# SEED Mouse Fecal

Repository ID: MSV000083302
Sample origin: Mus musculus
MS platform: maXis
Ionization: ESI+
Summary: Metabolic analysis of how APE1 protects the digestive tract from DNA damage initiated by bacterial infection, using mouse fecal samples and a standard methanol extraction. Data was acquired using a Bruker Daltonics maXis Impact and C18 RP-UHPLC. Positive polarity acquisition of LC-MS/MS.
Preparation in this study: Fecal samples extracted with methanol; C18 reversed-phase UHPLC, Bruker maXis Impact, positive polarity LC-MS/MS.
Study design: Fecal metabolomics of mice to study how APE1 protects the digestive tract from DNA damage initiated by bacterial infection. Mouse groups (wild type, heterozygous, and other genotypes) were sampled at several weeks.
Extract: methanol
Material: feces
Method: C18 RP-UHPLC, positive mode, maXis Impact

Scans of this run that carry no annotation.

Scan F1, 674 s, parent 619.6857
abundant (over 50%):
619.6877
less abundant (10 to 50%):
540.0276
low abundance (up to 10%):
478.0118	558.0363	123.0472	181.0889	197.0869	255.1301	329.1747	271.1254	393.9878	331.9684	456.0051	211.0991	313.1747	617.3770	325.1762	209.0882	476.0145	541.0256	137.0612	415.9885	413.9949	617.5023	253.1127	195.1092	237.1211	311.1566	235.1382	345.1643	327.1556	207.1077	351.9736	193.0901	251.1326	330.1753

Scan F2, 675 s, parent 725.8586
abundant (over 50%):
725.8584
low abundance (up to 10%):
722.2542	685.4636	722.5070	722.7530	711.2491	711.5004

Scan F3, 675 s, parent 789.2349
abundant (over 50%):
789.2343
low abundance (up to 10%):
740.5339	740.1993	740.8680	770.0364	741.2032	769.7924	769.5344	725.8599	725.5242	770.2859	123.0460	770.5375	741.5375

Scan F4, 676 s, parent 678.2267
abundant (over 50%):
678.2250
low abundance (up to 10%):
123.0459	666.9617	329.1724	200.9578	181.0903	209.0865	211.1016	193.0906	667.2129	226.9601	313.1810	255.1286	197.0833	137.0625	221.1229	205.0894	336.9382	641.4451	195.1052	675.4369	387.2097	641.9551	667.7205	279.1669	158.9704	309.1450	351.1884	283.1296	163.0788	645.4485	323.1567	675.5065	676.4912

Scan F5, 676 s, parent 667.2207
abundant (over 50%):
667.2180
low abundance (up to 10%):
123.0464	226.9586	197.0872	181.0908	221.1235	179.0742	253.1145	663.9670	255.1301	329.1704	137.0630	293.1453	237.1173	665.3788	235.1401	665.4548	664.4778	163.0804	251.1349	179.1113	158.9681	630.9491	293.1787	311.1616	663.7073	363.1955	381.2021	195.1053	351.1911	223.1002	311.3065	209.0859	269.1431

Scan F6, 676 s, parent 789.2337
abundant (over 50%):
789.2343
low abundance (up to 10%):
740.5344	740.2020	740.8693	725.8586	725.5199	770.0365	769.7871	741.1982	769.5296	726.1891	747.7714

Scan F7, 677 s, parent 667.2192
abundant (over 50%):
667.2189
low abundance (up to 10%):
123.0467	237.1180	226.9596	195.1062	197.0861	181.0925	193.0929	255.1288	137.0633	253.1147	311.3082	329.1721	655.9681	665.3743	311.1603	323.1599	205.0917	209.0849	664.4609	158.9698	369.2013	221.1241	663.9633	665.4594	295.1612	179.1112	211.1006	351.1902	269.1479	341.1704	179.0751

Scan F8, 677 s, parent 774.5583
abundant (over 50%):
774.5582
less abundant (10 to 50%):
725.8586	726.1924
low abundance (up to 10%):
725.5239	726.5286	758.7773	759.0306	726.8639	758.5262	754.8777	737.0137	226.9597	759.2806	736.7623	755.2117	755.5395	737.2665	759.5285	123.0466	737.5215

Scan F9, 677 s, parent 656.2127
abundant (over 50%):
656.2117
low abundance (up to 10%):
123.0462	193.0925	652.9586	209.0870	181.0927	652.7112	237.1180	137.0629	197.0866	267.1281	253.1166	255.1276	295.1605	329.1691	385.1974	251.1343	311.1575	309.1796	195.1089	183.0688	211.1023	335.1945	271.1206	653.4086	207.1111	265.1160	353.2078	221.1210	263.1313	226.9631	337.1765	223.1009	349.2015

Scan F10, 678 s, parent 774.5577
abundant (over 50%):
774.5579
less abundant (10 to 50%):
725.8578
low abundance (up to 10%):
726.1923	725.5231	726.5291	758.7812	759.0289	726.8622	758.5289	759.2796	737.0190	226.9622	736.7649	123.0459	759.5306	737.2668	754.8786	181.0911	197.0853

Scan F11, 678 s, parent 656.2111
abundant (over 50%):
656.2110
low abundance (up to 10%):
197.0841	123.0459	137.0617	237.1178	195.1066	181.0900	329.1734	255.1283	223.1019	209.0835	179.0742	652.7123	295.1640	267.1327	283.1233	265.1126	253.1148	193.0908	341.1700	353.2039	293.1475	211.1024	235.1390	183.0685	164.0868	307.1650	281.1454	652.9609	385.1956	313.1740	226.9606

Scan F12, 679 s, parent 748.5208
abundant (over 50%):
725.8575	725.5223	726.1915
less abundant (10 to 50%):
726.5264	745.2049	745.5396	744.8708	726.8597	745.8726
low abundance (up to 10%):
746.2094	748.5248	727.1964

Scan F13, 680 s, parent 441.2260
abundant (over 50%):
123.0461
less abundant (10 to 50%):
181.0899	197.0868	255.1283	237.1182	137.0623	209.0869	193.0911	251.1342	195.1075	295.1598	235.1386	183.0686	311.1612	177.0939	267.1300	439.2493	211.0998	139.0768	179.0731	179.1103	223.1009	163.0792	309.1793	221.0863	441.2244	237.1541	283.1244	121.0666	223.1364	238.1230	269.1424	253.1124
low abundance (up to 10%):
194.0948	221.1205	251.0987

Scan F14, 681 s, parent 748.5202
abundant (over 50%):
725.8561	725.5219	745.2052	745.5391	726.1912	744.8704
less abundant (10 to 50%):
726.5255	745.8754	746.2094	726.8616
low abundance (up to 10%):
746.5400	748.5203	727.1913	715.0020	737.0145

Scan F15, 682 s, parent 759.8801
abundant (over 50%):
759.8807
low abundance (up to 10%):
725.7543	740.1990	740.5306	740.8660	725.5020	197.0864	747.7697	137.0634	757.5558	123.0458	758.0538	726.0087	726.2657	748.0208	267.1310	221.1237	295.1622	443.2413	195.1062	748.2806	756.5306	181.0907	757.4467	209.0849	329.1693	757.6860	237.1217	179.0760	747.5206	757.5060

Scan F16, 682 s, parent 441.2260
abundant (over 50%):
123.0461	181.0896	237.1185
less abundant (10 to 50%):
183.0693	255.1279	137.0629	295.1608	209.0858	179.0730	197.0854	193.0893	267.1308	251.1366	439.2443	223.1014	235.1388	121.0664	177.0940	251.0973	163.0799	351.1913	441.2199	195.1048	311.1630	164.0859	237.1551	211.1027	221.1238	309.1832	239.0959	438.2561	125.0287	179.1122	293.1478	249.1218	233.1218

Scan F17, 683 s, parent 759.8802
abundant (over 50%):
759.8803
low abundance (up to 10%):
740.5335	725.7570	740.1974	757.5446	714.7556	725.5099	123.0465	726.2549	747.5195	748.0245	726.0095	197.0862	747.7705	209.0849	757.6949	137.0617	387.2083	757.3917	715.0005	211.1020

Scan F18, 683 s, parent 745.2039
abundant (over 50%):
745.2046
less abundant (10 to 50%):
725.5192	725.8559
low abundance (up to 10%):
726.1901	725.7540	726.0063	726.5220	726.2584	726.8614	726.7551	714.7485	123.0463	714.5013	741.5396	743.4094	226.9565	329.1688

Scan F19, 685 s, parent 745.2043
abundant (over 50%):
745.2034
low abundance (up to 10%):
725.5180	725.8566	726.1908	725.7545	726.5215	726.0053	726.2579	123.0462	726.8596	703.7481	715.0027	703.9882	726.7646	743.5120	714.7430

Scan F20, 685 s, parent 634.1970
abundant (over 50%):
634.1959
low abundance (up to 10%):
123.0454	329.1689	226.9601	197.0855	158.9687	181.0899	255.1261	209.0850	137.0626	631.3549	237.1188	193.0904	235.1397	211.0999	631.5107	313.1693	195.1043	267.1300	631.4523	253.1109	223.1037	221.1229	325.1761	251.1299	632.5610	285.1410	367.2170	183.0677	327.1876	630.6802	293.1835	431.3612	239.1302	311.1552	335.1966

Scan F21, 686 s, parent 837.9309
abundant (over 50%):
837.9316
low abundance (up to 10%):
789.2355	226.9567	789.5675	788.8958	774.5585	123.0450	362.9397	759.8765	745.2049	197.0847	759.5448	745.5406	255.1307	181.0874	817.8126	459.2336	835.4948

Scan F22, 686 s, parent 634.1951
abundant (over 50%):
634.1940
low abundance (up to 10%):
329.1675	226.9591	181.0898	237.1162	255.1285	123.0448	197.0845	158.9696	137.0605	295.1602	195.1052	369.2046	345.1640	631.3541	209.0878	631.5132	253.1138	223.1028	183.0693	313.1704	193.0903	632.4766	221.1231	271.1264	307.1597	341.1700	311.1541	207.1078	179.0726	235.1400	330.1693	283.1241	239.0992

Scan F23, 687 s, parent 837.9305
abundant (over 50%):
837.9308
low abundance (up to 10%):
226.9566	789.2255	123.0454	760.2142	789.8912	789.5630	817.5685	774.8897	759.5402	744.8665	181.0893	237.1180

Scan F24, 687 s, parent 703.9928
abundant (over 50%):
703.9915
low abundance (up to 10%):
226.9604	692.7330	255.1296	123.0455	692.4812	329.1689	181.0898	195.1066	197.0850	209.0849	267.1302	158.9692	667.7185	700.4849	387.2126	193.0916	701.6622	351.1922	237.1182	137.0629	311.1604	403.2008	191.0740	153.0578	369.1992	269.1427	667.4611	700.6500	399.2087	689.2288	211.1012	701.4519	670.7184	295.1589	701.3654

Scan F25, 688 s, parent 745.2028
abundant (over 50%):
745.2028
low abundance (up to 10%):
725.5122	725.7534	725.8557	726.0034	726.1902

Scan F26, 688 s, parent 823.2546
abundant (over 50%):
823.2542
low abundance (up to 10%):
774.8900	774.5526	775.2210	745.2061	774.2239	744.8783	745.5315	123.0466	255.1313	226.9592	745.8694	193.0908	759.8792	459.2303	759.5448	821.5680	760.2069	443.2407	775.5652	806.3013	209.0885

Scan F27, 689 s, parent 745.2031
abundant (over 50%):
745.2030
low abundance (up to 10%):
725.7530	725.5146	726.0044

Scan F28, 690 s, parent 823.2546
abundant (over 50%):
823.2541
low abundance (up to 10%):
774.5563	745.1990	774.8900	744.8698	759.8796	774.2204	745.5334	181.0891	760.2180	123.0450	759.5457

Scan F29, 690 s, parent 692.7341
abundant (over 50%):
692.7327
low abundance (up to 10%):
123.0465	329.1705	197.0852	226.9587	385.1957	137.0621	181.0905	193.0905	237.1160	255.1300	313.1729	387.2122	659.7208	235.1399	165.0572	681.4774	269.1466	656.4543	295.1617	195.1046	559.5388	209.0866	251.1356	689.4955	656.2028	689.3910	337.1746	253.1510	389.2468	678.4702	253.1146

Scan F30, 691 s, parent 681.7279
abundant (over 50%):
681.7284
low abundance (up to 10%):
123.0461	678.2198	679.4798	137.0632	678.4709	209.0873	255.1256	237.1153	197.0847	181.0893	295.1599	267.1301	329.1619	670.4664	211.1003	678.7285	253.1127	323.1612	367.1871	381.2027	667.2082	385.1974	679.3525	251.1342	193.0909	195.1033	670.7222	363.1909	325.1747	351.2252	177.0945	223.1044	183.0655

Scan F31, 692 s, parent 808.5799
abundant (over 50%):
808.5809
low abundance (up to 10%):
759.8814	760.2153	759.5469	806.5533	760.5496	744.8698	745.2006	197.0838	806.3119	745.5412	806.0624	760.8806	806.8157	773.2932	745.8688	795.3075	123.0462

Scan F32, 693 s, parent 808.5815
abundant (over 50%):
808.5814
low abundance (up to 10%):
759.8836	759.5491	760.2162	745.2010	806.3105	744.8697	806.5637	773.2871	760.5455	745.5430	211.1026	237.1177	195.1045

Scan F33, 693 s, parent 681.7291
abundant (over 50%):
681.7299
low abundance (up to 10%):
679.4865	123.0461	197.0868	195.1056	209.0853	251.1339	670.4667	226.9603	137.0629	181.0905	211.1000	329.1711	325.1751	223.1012	253.1131	271.1226	678.2196	311.1574	265.1107	313.1736	670.9786	645.2049	255.1318	381.2040	158.9696	221.1224	295.1626	335.1968	295.1258	235.1391

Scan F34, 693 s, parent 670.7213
abundant (over 50%):
670.7222
low abundance (up to 10%):
137.0621	667.4683	123.0466	255.1309	209.0878	329.1674	181.0917	656.2091	197.0842	237.1214	195.1060	295.1647	309.1802	253.1155	235.1402	313.1744	193.0906	667.2256	668.1456	226.9604	351.1893	655.9580	311.1599	353.1651	285.1407	211.0995	297.1477	251.1322	667.3632	238.1192	667.7152	183.0665	279.1704	179.0726	307.1633

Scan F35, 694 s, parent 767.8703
abundant (over 50%):
745.2048	744.8707	745.5396
less abundant (10 to 50%):
745.8751	764.5549	746.2096	764.8878	764.2184
low abundance (up to 10%):
765.2221	746.5421	765.5554	751.2720

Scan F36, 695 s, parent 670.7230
abundant (over 50%):
670.7239
low abundance (up to 10%):
123.0462	181.0902	237.1176	197.0855	251.1316	195.1049	329.1704	209.0879	253.1130	137.0620	667.4720	369.1993	353.1692	295.1621	309.1440	193.0908	235.1383	255.1316	309.1760	367.1830	337.1736	211.1014	381.2002	351.1892	221.1245	341.1699	655.9671	293.1828	179.0751	667.8148	311.1578	313.1709	327.1905	267.1230	271.1234

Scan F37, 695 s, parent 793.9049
abundant (over 50%):
793.9061
less abundant (10 to 50%):
745.2050
low abundance (up to 10%):
745.5395	744.8708	745.8762	746.2085	773.2906	123.0464	255.1316	237.1201	137.0639	774.5493	223.1011	746.5449	762.0368	751.0248	197.0868	790.9128	762.7790

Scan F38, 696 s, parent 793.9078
abundant (over 50%):
793.9069
low abundance (up to 10%):
745.2050	745.5394	744.8743	745.8768	746.2111	773.5431	123.0466	746.5458	773.7921	226.9601	197.0853	773.2943	791.5844

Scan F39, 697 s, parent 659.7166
abundant (over 50%):
659.7169
less abundant (10 to 50%):
656.6325
low abundance (up to 10%):
123.0479	657.6223	137.0639	197.0851	193.0896	179.0739	329.1677	181.0912	656.2100	195.1064	341.1721	323.1638	255.1293	657.3765	311.1576	657.4654	237.1180	279.1315	239.1332	251.1341	313.1765	211.1041	177.0965	387.2110	345.1625	325.1745	343.1827	125.0268	269.1423	656.9636	355.1862	353.2048	403.2115	267.1292

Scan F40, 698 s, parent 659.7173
abundant (over 50%):
659.7175
less abundant (10 to 50%):
656.6297
low abundance (up to 10%):
123.0461	657.6277	329.1714	181.0897	209.0858	179.0740	195.1040	197.0862	237.1188	251.1351	341.1739	657.4019	353.2095	211.1031	193.0908	313.1745	255.1313	325.1753	137.0632	311.1613	337.1747	271.1259	132.9927	656.2128	357.1632	281.1458	226.9618	253.1131	369.2046	183.0696	387.2096	239.1351	221.1237	267.1288
